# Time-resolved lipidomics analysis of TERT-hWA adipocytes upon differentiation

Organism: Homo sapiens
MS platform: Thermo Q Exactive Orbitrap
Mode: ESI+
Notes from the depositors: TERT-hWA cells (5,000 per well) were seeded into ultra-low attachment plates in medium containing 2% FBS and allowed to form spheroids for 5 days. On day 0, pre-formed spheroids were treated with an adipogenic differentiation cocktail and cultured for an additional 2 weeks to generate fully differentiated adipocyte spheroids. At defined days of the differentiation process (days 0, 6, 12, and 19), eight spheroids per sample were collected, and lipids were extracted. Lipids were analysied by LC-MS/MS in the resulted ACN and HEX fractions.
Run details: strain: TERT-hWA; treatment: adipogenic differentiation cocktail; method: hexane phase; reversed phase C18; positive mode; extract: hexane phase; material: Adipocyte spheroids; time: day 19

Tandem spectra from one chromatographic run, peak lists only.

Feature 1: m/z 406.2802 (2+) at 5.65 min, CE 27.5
msms:
  - [813.0490, 19]
  - [778.9956, 16]
  - [611.6448, 15]
  - [429.7950, 15]
  - [366.9426, 16]
  - [360.3239, 100]
  - [280.8386, 15]
  - [257.9955, 16]
  - [251.4415, 14]
  - [239.2859, 13]
  - [222.8793, 47]
  - [185.0812, 60]
  - [176.9045, 12]
  - [173.6066, 14]
  - [164.9206, 48]
  - [158.5320, 14]
  - [137.4316, 14]
  - [130.0914, 14]
  - [124.4259, 15]
  - [116.0385, 13]
  - [98.4321, 15]
  - [97.0086, 31]
  - [97.0056, 27]
  - [85.4851, 15]
  - [71.0862, 26]
  - [66.4152, 21]
  - [66.4082, 81]
  - [66.4061, 52]
  - [60.1574, 15]
  - [59.7950, 14]
  - [57.0707, 15]

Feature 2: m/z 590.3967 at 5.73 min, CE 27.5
msms:
  - [545.3393, 12]
  - [535.3531, 4]
  - [489.2769, 24]
  - [479.2926, 12]
  - [475.2975, 14]
  - [433.2144, 17]
  - [423.2300, 25]
  - [419.2350, 43]
  - [363.1721, 100]
  - [307.1101, 17]
  - [97.0076, 14]

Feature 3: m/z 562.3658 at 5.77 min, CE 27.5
msms:
  - [489.2755, 30]
  - [433.2138, 29]
  - [423.2294, 24]
  - [419.2345, 47]
  - [363.1726, 100]
  - [351.3592, 11]
  - [307.1096, 23]
  - [300.8958, 17]
  - [290.8664, 26]
  - [232.9082, 32]
  - [232.8970, 12]
  - [166.1161, 11]
  - [164.9209, 13]
  - [103.1160, 11]
  - [102.1282, 36]
  - [97.0090, 24]
  - [97.0057, 36]
  - [52.0052, 10]

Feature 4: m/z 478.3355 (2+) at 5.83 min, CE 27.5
msms:
  - [880.0123, 5]
  - [649.1497, 5]
  - [465.3044, 8]
  - [461.3091, 14]
  - [415.1264, 13]
  - [409.2412, 10]
  - [408.2388, 7]
  - [405.2472, 31]
  - [404.2431, 9]
  - [371.1016, 5]
  - [355.0705, 48]
  - [349.1844, 32]
  - [348.1809, 30]
  - [299.0617, 39]
  - [297.0835, 6]
  - [285.0096, 13]
  - [239.0950, 13]
  - [226.9518, 27]
  - [223.0641, 32]
  - [216.9230, 83]
  - [206.8943, 8]
  - [158.9643, 22]
  - [147.9984, 7]
  - [97.0077, 18]
  - [91.0580, 8]
  - [90.9773, 33]
  - [89.0604, 6]
  - [88.1127, 100]
  - [88.0763, 24]
  - [85.1018, 13]
  - [80.9485, 39]
  - [71.0863, 18]
  - [66.4156, 7]
  - [66.4142, 7]
  - [66.4080, 36]
  - [66.4063, 6]

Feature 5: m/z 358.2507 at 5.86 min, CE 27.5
msms:
  - [275.1413, 27]
  - [271.1461, 15]
  - [222.8796, 55]
  - [215.0835, 64]
  - [209.0809, 15]
  - [164.9208, 95]
  - [159.0207, 12]
  - [149.0235, 66]
  - [120.9614, 11]
  - [97.0069, 56]
  - [96.9222, 19]
  - [91.0548, 100]
  - [90.9772, 22]
  - [63.8913, 9]

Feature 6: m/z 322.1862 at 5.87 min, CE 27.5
msms:
  - [299.0633, 100]
  - [295.7973, 41]
  - [224.2635, 42]
  - [209.8609, 44]
  - [187.7969, 36]
  - [157.0499, 68]
  - [151.0964, 41]
  - [131.8724, 44]
  - [128.9540, 73]
  - [97.0082, 95]
  - [89.0602, 48]
  - [85.9443, 41]
  - [70.0100, 38]
  - [61.0028, 39]

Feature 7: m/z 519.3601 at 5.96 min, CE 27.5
msms:
  - [508.5296, 47]
  - [471.9794, 44]
  - [444.9684, 51]
  - [437.3924, 50]
  - [418.2584, 54]
  - [347.1772, 54]
  - [260.7142, 52]
  - [235.0483, 44]
  - [191.8658, 43]
  - [166.0091, 54]
  - [139.8832, 44]
  - [134.8540, 39]
  - [119.9843, 46]
  - [109.9283, 40]
  - [97.0090, 47]
  - [97.0063, 100]

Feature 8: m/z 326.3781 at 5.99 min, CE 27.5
msms:
  - [326.3784, 100]
  - [251.0003, 2]
  - [174.9923, 8]
  - [159.0419, 8]
  - [117.0914, 2]
  - [98.9847, 36]
  - [97.0063, 2]
  - [88.0762, 2]
  - [80.9485, 2]
  - [59.0500, 4]

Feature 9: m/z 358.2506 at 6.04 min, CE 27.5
msms:
  - [338.9814, 14]
  - [335.1167, 14]
  - [285.0547, 13]
  - [275.1412, 34]
  - [271.1461, 23]
  - [232.9087, 27]
  - [222.8793, 55]
  - [215.0836, 61]
  - [209.8465, 13]
  - [209.0802, 18]
  - [204.9133, 13]
  - [202.0047, 15]
  - [187.1479, 14]
  - [166.8860, 11]
  - [164.9207, 100]
  - [159.0210, 22]
  - [149.0235, 63]
  - [143.1589, 15]
  - [97.0075, 65]
  - [96.9223, 14]
  - [91.0550, 79]
  - [57.0707, 12]
  - [50.9443, 13]

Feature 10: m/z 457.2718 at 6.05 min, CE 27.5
msms:
  - [409.0627, 35]
  - [381.1647, 38]
  - [305.2068, 35]
  - [303.8550, 37]
  - [289.3551, 41]
  - [164.9209, 49]
  - [156.7991, 47]
  - [130.9716, 40]
  - [112.9126, 39]
  - [107.9671, 50]
  - [100.9018, 34]
  - [97.0091, 61]
  - [97.0059, 100]

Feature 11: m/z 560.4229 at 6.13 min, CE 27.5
msms:
  - [102.1282, 100]
  - [97.0073, 19]

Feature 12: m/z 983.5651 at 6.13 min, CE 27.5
msms:
  - [983.5572, 100]
  - [392.3074, 3]
  - [376.1213, 3]
  - [325.2514, 2]
  - [287.7211, 3]
  - [226.9512, 5]
  - [168.8651, 2]
  - [166.8566, 2]
  - [158.9641, 3]
  - [158.9382, 2]
  - [97.0077, 17]
  - [90.9771, 6]
  - [83.0053, 3]
